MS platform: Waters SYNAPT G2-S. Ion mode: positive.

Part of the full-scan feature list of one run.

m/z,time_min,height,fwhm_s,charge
273.661,0.38,3.9e3,4,-
345.215,0.38,3.8e3,8,-
305.076,0.38,3.7e3,14,-
263.070,0.38,3.5e3,8,-
315.070,0.38,3.3e3,13,-
131.061,0.38,2.9e3,8,-
265.191,0.38,2.7e3,7,-
483.916,0.38,2.6e3,5,-
220.997,0.38,2.6e3,8,-
319.150,0.38,2.5e3,9,-
353.138,0.38,2.4e3,6,-
191.118,0.38,2.3e3,9,-
605.266,0.38,2.2e3,4,-
339.121,0.38,2.0e3,7,-
234.884,0.38,1.8e3,10,-
272.879,0.38,1.8e3,8,-
364.826,0.38,1.8e3,12,-
178.132,0.38,1.7e3,23,-
273.158,0.40,3.8e6,10,1
177.103,0.40,2.7e6,10,1
251.176,0.40,6.7e5,10,1
195.113,0.40,4.6e5,10,1
149.071,0.40,2.2e5,9,1
523.325,0.40,1.1e5,8,1
179.118,0.40,8.9e4,9,1
335.129,0.40,8.9e4,10,1
105.045,0.40,7.9e4,10,1
563.264,0.40,6.7e4,8,1
287.137,0.40,4.1e4,10,1
72.081,0.40,3.2e4,10,-
110.060,0.40,3.0e4,8,1
601.267,0.40,2.8e4,8,1
124.040,0.40,2.4e4,9,-
289.116,0.40,1.8e4,9,1
585.296,0.40,1.6e4,7,1
255.149,0.40,1.6e4,13,1
106.029,0.40,1.5e4,9,-
351.101,0.40,1.4e4,10,1
96.045,0.40,1.3e4,8,-
403.115,0.40,1.2e4,10,1
305.094,0.40,1.2e4,8,1
555.262,0.40,1.2e4,8,1
138.055,0.40,1.1e4,10,-
567.097,0.40,1.1e4,7,1
287.173,0.40,9.7e3,10,1
467.151,0.40,9.7e3,10,1
393.214,0.40,8.9e3,13,1
403.220,0.40,7.6e3,8,-
419.086,0.40,6.5e3,13,-
321.157,0.40,6.3e3,10,-
257.184,0.40,5.8e3,10,-
277.190,0.40,5.6e3,9,-
191.082,0.40,5.1e3,10,-
537.305,0.40,5.0e3,8,-
337.052,0.40,4.7e3,13,-
317.069,0.40,4.5e3,13,-
339.050,0.40,4.4e3,13,-
595.183,0.40,4.1e3,8,-
267.134,0.40,4.0e3,10,-
282.968,0.40,3.9e3,8,-
271.143,0.40,3.8e3,13,-
318.928,0.40,3.8e3,10,-
331.188,0.40,3.7e3,13,-
437.194,0.40,3.2e3,13,-
314.087,0.40,3.2e3,5,-
291.129,0.40,3.1e3,10,-
273.568,0.40,3.1e3,9,-
159.092,0.40,3.0e3,7,-
233.061,0.40,3.0e3,10,-
435.090,0.40,2.8e3,5,-
513.238,0.40,2.8e3,4,-
235.108,0.40,2.8e3,10,-
297.065,0.40,2.8e3,10,-
55.055,0.40,2.8e3,8,-
232.891,0.40,2.7e3,24,-
597.182,0.40,2.6e3,4,-
247.106,0.40,2.6e3,9,-
319.126,0.40,2.6e3,9,-
135.056,0.40,2.5e3,8,-
78.034,0.40,2.5e3,8,-
343.167,0.40,2.4e3,12,-
367.145,0.40,2.3e3,5,-
265.154,0.41,7.4e3,10,-
257.035,0.41,6.5e3,10,-
283.180,0.41,6.1e3,10,-
377.163,0.41,5.8e3,12,-
313.155,0.41,4.9e3,12,-
259.033,0.41,3.6e3,8,-
178.087,0.41,3.2e3,9,-
177.468,0.41,3.1e3,7,-
273.731,0.41,3.0e3,7,-
177.414,0.41,2.9e3,5,-
487.179,0.41,2.5e3,13,-
211.058,0.41,2.4e3,9,-
345.142,0.41,2.3e3,9,-
273.749,0.41,2.3e3,9,-
363.214,0.41,2.2e3,10,-
285.158,0.41,2.1e3,23,-
193.123,0.41,1.6e3,11,-
312.089,0.43,7.4e3,13,-
